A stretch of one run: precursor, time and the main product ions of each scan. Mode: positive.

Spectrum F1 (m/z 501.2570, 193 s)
- High: 230.113
- Mid: 116.071 173.128 183.149 201.122 213.087 215.137 226.115 231.118 252.132 261.123 340.156
- Low: 217.137 337.223

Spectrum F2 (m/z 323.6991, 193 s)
- High: 116.071 180.112
- Mid: 181.117 293.197 321.192
- Low: 86.100 96.068 112.100 117.068 165.098 196.130 228.158 276.167 322.182

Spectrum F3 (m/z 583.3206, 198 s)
- High: 116.072 229.157 251.151 263.137 288.118 326.205
- Mid: 110.066 211.153 230.105 244.130 309.140 327.207 461.284 581.305

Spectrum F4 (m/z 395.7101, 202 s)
- High: 229.154 245.129
- Mid: 86.098 120.082 136.076 187.139 188.105 217.128 223.154 230.156 233.128 261.124 286.178 318.134

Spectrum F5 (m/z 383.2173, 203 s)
- High: 116.070
- Mid: 229.153 247.151 248.165 255.158 256.162 275.147 299.145 300.160 368.242 369.243
- Low: 197.130 226.123 323.223

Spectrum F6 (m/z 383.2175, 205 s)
- High: 116.070 299.149
- Mid: 117.076 134.070 185.168 226.118 229.155 236.120 238.136 244.131 255.163 269.149 300.158 368.236

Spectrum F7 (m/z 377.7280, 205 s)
- High: 116.070 169.132 197.130 227.102 229.154 263.139 296.196 360.194
- Mid: 120.080 143.113 171.112 245.089 247.163 297.207

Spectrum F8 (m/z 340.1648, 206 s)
- High: 234.120 340.164
- Mid: 235.114
- Low: 86.096 168.057 197.106 197.127 205.131 206.126 219.095 233.109 235.084 312.153 314.187

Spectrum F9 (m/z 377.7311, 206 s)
- High: 116.071 169.138 197.130 229.154 237.166 254.198 263.138 296.190 360.193
- Mid: 195.100 199.113 217.129 266.145 297.199

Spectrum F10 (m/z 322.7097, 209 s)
- High: 116.073 178.129 291.235
- Mid: 174.132 179.140 180.123 206.129 211.140 217.122 246.196 275.111 303.043 303.192 319.200

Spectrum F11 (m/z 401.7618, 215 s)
- High: 229.153 251.148
- Mid: 215.141 223.154 230.158 234.127 364.235 376.196
- Low: 110.071 116.063 166.059 183.150 213.124 279.133

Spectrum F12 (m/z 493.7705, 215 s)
- High: 116.071 229.154 235.143 263.140
- Mid: 171.148 183.149 199.145 217.130 245.129 252.137 337.223 365.220 383.228 399.211

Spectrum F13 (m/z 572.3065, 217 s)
- High: 229.153 230.111
- Mid: 116.068 183.149 197.092 215.140 217.133 230.158 244.129 245.129 316.165 344.153 344.185 572.308

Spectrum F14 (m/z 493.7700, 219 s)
- High: 116.069 183.148 207.118 229.156
- Mid: 155.078 156.080 183.096 213.100 223.159 263.142 288.138 316.166 365.223 491.274

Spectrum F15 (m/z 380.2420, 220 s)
- High: 180.112 229.154 321.194
- Mid: 181.112 230.156 293.198 294.199 322.189
- Low: 162.102 208.099 217.138 275.188 303.183 324.221

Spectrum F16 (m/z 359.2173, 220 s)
- High: 116.070 166.063 229.152 251.130 279.141
- Mid: 86.075 126.065 164.047 215.138 234.081 252.137 261.125 294.156 331.169

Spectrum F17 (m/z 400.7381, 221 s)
- High: 116.072 229.154 362.183
- Mid: 88.105 102.060 110.067 172.130 175.103 223.149 229.100 237.073 332.166 334.197 363.187

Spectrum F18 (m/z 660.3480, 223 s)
- High: 229.152 230.115 244.129 245.115
- Mid: 116.066 195.116 226.117 230.153 233.128 287.186 344.163 360.197 383.225 529.300

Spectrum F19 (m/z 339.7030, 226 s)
- High: 116.071 212.117 325.206
- Mid: 163.101 185.103 195.096 196.091 213.122 223.084 244.124 280.183 290.164 326.201 338.177

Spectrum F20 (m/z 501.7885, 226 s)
- High: 116.071 229.154 383.230
- Mid: 136.080 171.150 199.147 213.163 217.132 230.155 243.133 244.127 344.181 376.222 399.202

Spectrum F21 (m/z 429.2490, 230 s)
- High: 116.067 158.084 171.097 220.139 229.162 298.180 429.249
- Mid: 148.073 197.117 215.109 215.130 255.091 256.132 409.210

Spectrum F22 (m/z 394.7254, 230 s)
- High: 223.144 229.155
- Mid: 155.084 167.086 180.099 198.126 199.177 262.161 263.144 269.145 279.133 280.111 316.154 378.198

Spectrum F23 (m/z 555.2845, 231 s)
- High: 120.081 200.141 215.141 223.108 236.137 245.116 247.141 264.136
- Mid: 116.071 217.131 227.099 229.154 318.175 326.204

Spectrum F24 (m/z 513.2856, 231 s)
- High: 227.119 229.154 255.112 283.107
- Mid: 116.070 171.151 199.143 211.142 228.119 245.114 246.118 256.115 284.113 380.163

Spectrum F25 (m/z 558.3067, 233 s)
- High: 215.139 236.139 264.135
- Mid: 116.070 163.049 217.133 219.114 229.155 237.121 237.142 245.118 265.138 344.187 360.194

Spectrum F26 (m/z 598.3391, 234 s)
- High: 229.153 230.112 360.189
- Mid: 86.097 199.129 211.150 215.138 244.130 245.106 263.140 326.208 344.180 361.200 485.239

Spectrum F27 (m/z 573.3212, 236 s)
- High: 229.152 244.168 344.188
- Mid: 87.100 116.070 183.147 223.152 225.157 227.088 244.127 247.063 247.079 251.154 486.277

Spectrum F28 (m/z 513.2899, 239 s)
- High: 116.074 229.152 245.113 416.183
- Mid: 148.062 171.135 211.145 213.122 255.106 256.072 256.119 326.202 356.150 487.281

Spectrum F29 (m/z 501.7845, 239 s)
- High: 116.073 185.167 213.076 229.154 244.127 383.229
- Mid: 197.126 230.106 261.157 272.171 283.149 350.963 380.192 492.195

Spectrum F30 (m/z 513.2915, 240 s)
- High: 229.153 245.116
- Mid: 116.075 199.147 201.163 215.145 227.100 241.148 244.133 255.107 283.111 287.140 384.158 416.168

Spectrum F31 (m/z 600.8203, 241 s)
- High: 229.154
- Mid: 159.094 211.140 230.154 231.119 245.109 302.147 326.210 383.226 384.240 411.222 478.285 574.276 598.291

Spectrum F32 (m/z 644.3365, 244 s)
- High: 229.156
- Mid: 116.070 167.119 182.070 223.111 230.156 231.165 244.130 257.149 278.185 340.191 344.180 416.189 644.343

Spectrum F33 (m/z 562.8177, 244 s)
- High: 199.144 227.101 229.150 342.176 344.179
- Mid: 116.071 118.084 217.100 217.133 244.130 245.125 316.135 345.197 455.258

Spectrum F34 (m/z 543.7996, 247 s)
- High: 116.070 229.153
- Mid: 117.074 230.162 233.140 245.105 261.129 287.151 326.212 338.169 376.218 392.171 474.268 541.269

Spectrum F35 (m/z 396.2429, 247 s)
- High: 212.118 229.154 353.201
- Mid: 116.073 183.150 185.105 213.122 230.155 244.125 251.102 251.171 281.183 325.196 351.199

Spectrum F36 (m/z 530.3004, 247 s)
- High: 229.155 530.296
- Mid: 130.051 172.110 196.071 215.141 229.117 245.158 272.166 285.142 302.153 342.241 465.222 528.363

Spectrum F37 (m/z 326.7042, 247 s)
- High: 185.163 244.133
- Mid: 116.070 147.079 170.135 175.097 197.138 213.113 213.157 214.161 247.230 251.130 253.012 310.210

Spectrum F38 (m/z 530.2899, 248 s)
- High: 229.153
- Mid: 211.135 228.133 230.147 254.019 258.074 301.148 302.150 314.169 341.134 344.196 367.239 368.116 476.197

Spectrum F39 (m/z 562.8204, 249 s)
- High: 199.140 229.157 344.185
- Mid: 118.086 171.148 217.132 245.128 263.137 345.183 360.188 398.192 454.223 455.255 463.750

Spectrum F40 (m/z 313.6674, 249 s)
- High: 116.072 273.135 301.129
- Mid: 160.051 178.061 183.151 188.046 206.058 274.139 295.223 302.135
- Low: 117.078 200.164 277.214

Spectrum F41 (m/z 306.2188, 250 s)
- High: 306.216
- Mid: 137.074 165.137 194.140 278.226
- Low: 164.971 165.105 167.136 183.150 188.146 214.085 260.130 279.188 290.167

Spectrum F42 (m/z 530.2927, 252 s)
- High: 229.155
- Mid: 116.051 116.077 155.088 244.123 267.130 302.159 313.128 316.128 325.224 381.164 399.202 527.255 528.319

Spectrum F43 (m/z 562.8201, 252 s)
- High: 199.108 199.144 227.108 229.156 344.184
- Mid: 84.048 118.086 171.131 215.138 227.085 245.128 259.108 375.248 412.185

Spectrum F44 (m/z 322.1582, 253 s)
- High: 218.125 246.161 274.155 322.155
- Mid: 135.058 157.135 203.105 218.078 246.106 274.060 276.929 279.190 293.111 316.080

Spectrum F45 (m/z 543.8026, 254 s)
- High: 116.070 229.154
- Mid: 116.036 117.074 211.149 212.130 233.143 261.131 263.140 312.976 313.140 358.150 386.188 541.339

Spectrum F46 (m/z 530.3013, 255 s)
- High: 229.157 243.146 255.112 271.141 271.154 527.264
- Mid: 142.994 216.102 227.106 231.168 272.167 298.124 362.244 440.229

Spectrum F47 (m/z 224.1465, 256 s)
- High: 201.131
- Mid: 115.051 133.056 133.076 155.108 164.115 175.092 183.125 201.759 202.133 203.135 219.138
- Low: 133.155

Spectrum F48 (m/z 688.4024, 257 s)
- High: 183.156 211.138 229.157 230.113 244.126 245.116 249.164 326.212 344.183 440.244
- Mid: 116.075 226.120 250.161 686.339

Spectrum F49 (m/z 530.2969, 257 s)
- High: 229.158 530.294
- Mid: 116.067 120.083 187.936 230.149 231.176 250.119 271.146 303.133 418.725 487.245 490.997 528.284

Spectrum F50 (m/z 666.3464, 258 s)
- High: 180.102 229.150 251.179 279.171 666.345
- Mid: 244.136 245.113 280.170 307.162 326.210 344.194 404.211 405.212 440.216

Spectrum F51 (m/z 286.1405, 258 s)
- High: 171.097 193.161 210.161 239.103 243.224 245.126 251.148 282.109

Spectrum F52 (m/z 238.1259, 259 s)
- High: 238.125
- Mid: 85.096 192.109 192.990 194.094 206.066 208.064 220.113

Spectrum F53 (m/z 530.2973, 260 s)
- High: 229.151 530.299
- Mid: 126.102 155.080 197.122 230.110 230.160 263.131 267.141 281.131 318.171 366.159 407.714 527.268

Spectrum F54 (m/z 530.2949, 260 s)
- High: 116.070 155.084 229.158 299.139 302.161 530.300
- Mid: 111.082 132.108 200.074 207.112 215.148 259.090 264.124 366.195

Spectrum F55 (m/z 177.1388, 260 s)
- High: 177.136
- Mid: 81.870 148.075 161.106 162.117 163.128

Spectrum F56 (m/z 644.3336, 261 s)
- High: 229.157
- Mid: 136.079 230.158 255.114 257.147 263.142 283.103 340.190 344.178 360.195 380.147 416.186 493.249 644.327

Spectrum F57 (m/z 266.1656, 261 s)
- High: 247.183
- Mid: 92.952 95.089 123.091 135.092 137.076 219.190 248.187 249.136
- Low: 149.113

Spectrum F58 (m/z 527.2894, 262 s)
- High: 200.072 229.154 299.140
- Mid: 116.068 172.072 201.073 244.131 271.143 272.151 299.101 300.145 302.147 376.209 527.288

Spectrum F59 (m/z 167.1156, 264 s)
- High: 167.114
- Mid: 84.958 120.987 125.980 143.999 149.100
- Low: 120.086 162.009

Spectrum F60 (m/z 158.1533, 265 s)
- High: 158.151
- Mid: 102.088 132.064

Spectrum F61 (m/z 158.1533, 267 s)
- High: 158.153
- Mid: 158.119

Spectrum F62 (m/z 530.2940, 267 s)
- High: 229.157
- Mid: 116.073 138.062 173.069 215.143 217.128 255.098 255.119 255.151 284.119 313.142 376.221 429.021 530.294

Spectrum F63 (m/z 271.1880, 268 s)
- High: 271.191
- Mid: 155.092 211.136 212.141 222.093 230.941 235.070 266.922 269.099
- Low: 205.126 211.111

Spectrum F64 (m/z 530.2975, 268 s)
- High: 229.151 530.300
- Mid: 115.095 127.026 147.119 158.050 211.143 232.081 236.125 244.134 257.085 271.124 283.112 302.147

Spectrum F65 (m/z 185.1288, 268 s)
- High: 185.129
- Mid: 157.128 160.051 162.011

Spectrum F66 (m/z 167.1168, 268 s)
- High: 167.119
- Mid: 84.959 162.004

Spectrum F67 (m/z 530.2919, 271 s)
- High: 229.156 530.296
- Mid: 110.074 155.075 167.119 187.138 215.135 219.179 245.081 245.124 258.129 302.153 373.046 512.301

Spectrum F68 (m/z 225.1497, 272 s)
- High: 84.079 174.958 178.957 207.174

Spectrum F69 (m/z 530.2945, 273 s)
- High: 116.070 120.065 156.084 213.127 217.065 229.166 242.107 244.096 256.075 284.130 302.145 366.268 369.188 370.180

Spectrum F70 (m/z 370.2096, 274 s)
- High: 206.057 229.152 273.134 301.128
- Mid: 134.047 160.008 178.064 183.151 211.143 212.149 230.162 242.139 274.131 368.209

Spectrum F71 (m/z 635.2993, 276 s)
- High: 357.182 520.254
- Mid: 213.141 229.149 314.272 345.164 358.170 371.209 376.216 377.195 493.245 520.198 521.253 536.235

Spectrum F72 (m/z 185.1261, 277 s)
- High: 109.100 111.113 127.114 145.124 185.126
- Mid: 143.104 163.113

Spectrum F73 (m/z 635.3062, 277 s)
- High: 116.071 229.157 314.178
- Mid: 118.084 185.150 224.099 229.130 233.200 250.152 279.170 323.193 329.152 516.280 534.723

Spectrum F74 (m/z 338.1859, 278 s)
- High: 338.187
- Mid: 143.117 165.128 171.089 185.166 190.133 218.093 245.144 247.105 247.135 254.101 291.145 308.216 313.033

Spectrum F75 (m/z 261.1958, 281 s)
- High: 261.194
- Mid: 108.095 124.990 135.087 149.130 203.136 203.155 203.982 227.161 234.147 238.982
- Low: 191.158

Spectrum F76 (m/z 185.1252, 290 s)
- High: 185.122
- Mid: 140.121

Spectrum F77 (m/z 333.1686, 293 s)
- High: 173.097 220.131 257.058 331.197
- Mid: 200.070 201.084 214.152 242.952 243.161 270.154 277.097 327.090 328.151 331.166

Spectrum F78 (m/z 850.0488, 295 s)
- High: 807.951 808.003 850.046
- Mid: 242.194 247.908 248.910 320.145 379.026 451.965 540.273 676.000 750.822 809.002 809.954

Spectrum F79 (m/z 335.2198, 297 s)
- High: 335.221
- Mid: 86.093 111.079 149.081 155.042 201.117 220.035 223.141 233.111 240.102 263.092 288.946 313.048 333.230

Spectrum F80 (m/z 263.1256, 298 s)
- High: 263.127
- Mid: 109.103 120.081 236.171
- Low: 211.144

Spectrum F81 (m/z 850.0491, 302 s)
- High: 808.006 808.995 850.047
- Mid: 176.108 248.153 248.912 256.972 284.125 341.130 352.142 458.466 544.968 561.953 807.894

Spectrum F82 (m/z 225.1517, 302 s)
- High: 133.059 180.013 205.019

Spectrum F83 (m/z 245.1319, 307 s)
- High: 245.128
- Mid: 120.073 167.062 200.003 239.109 240.932
- Low: 103.048

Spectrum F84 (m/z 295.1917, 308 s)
- High: 121.044 163.101 175.118 197.130 221.118 249.064 275.213 277.156 277.188 279.214 293.150
- Mid: 235.097 278.184 289.174

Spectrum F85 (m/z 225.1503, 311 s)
- High: 225.148
- Mid: 81.067 125.094 178.040 199.175 207.179

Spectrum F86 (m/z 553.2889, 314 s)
- High: 119.086 139.088 415.219
- Mid: 86.096 138.055 230.114 295.111 326.220 371.114 389.159 513.890 549.884 551.127 551.164

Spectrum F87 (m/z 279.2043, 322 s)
- High: 279.207
- Mid: 105.070 210.157 238.141 247.154 247.177 249.061 276.067
- Low: 128.153

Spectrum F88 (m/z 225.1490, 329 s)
- High: 155.070 164.152 189.162 207.173
- Mid: 123.116 127.077 139.108 151.147 153.122 155.039 167.073 173.084 179.169 196.102

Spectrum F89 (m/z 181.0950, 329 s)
- High: 181.097
- Mid: 155.014
- Low: 96.982

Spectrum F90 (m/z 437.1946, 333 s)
- High: 437.198
- Mid: 106.003 197.080 272.123 275.126 303.117 335.132 341.171 353.171 417.273 418.202 435.125

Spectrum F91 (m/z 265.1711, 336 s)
- High: 122.071 129.111 161.009 197.128 246.886 261.839

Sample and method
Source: Staphylococcus saprophyticus
Mass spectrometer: maXis
Preparation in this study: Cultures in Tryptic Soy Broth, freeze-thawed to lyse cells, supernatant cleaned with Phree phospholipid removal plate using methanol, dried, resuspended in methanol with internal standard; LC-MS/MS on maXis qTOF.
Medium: Tryptic Soy Broth
Material: bacterial culture supernatant extract
Setting: healthy human skin isolate
Extract: methanol
Project: Staphylococcus healthy skin isolates
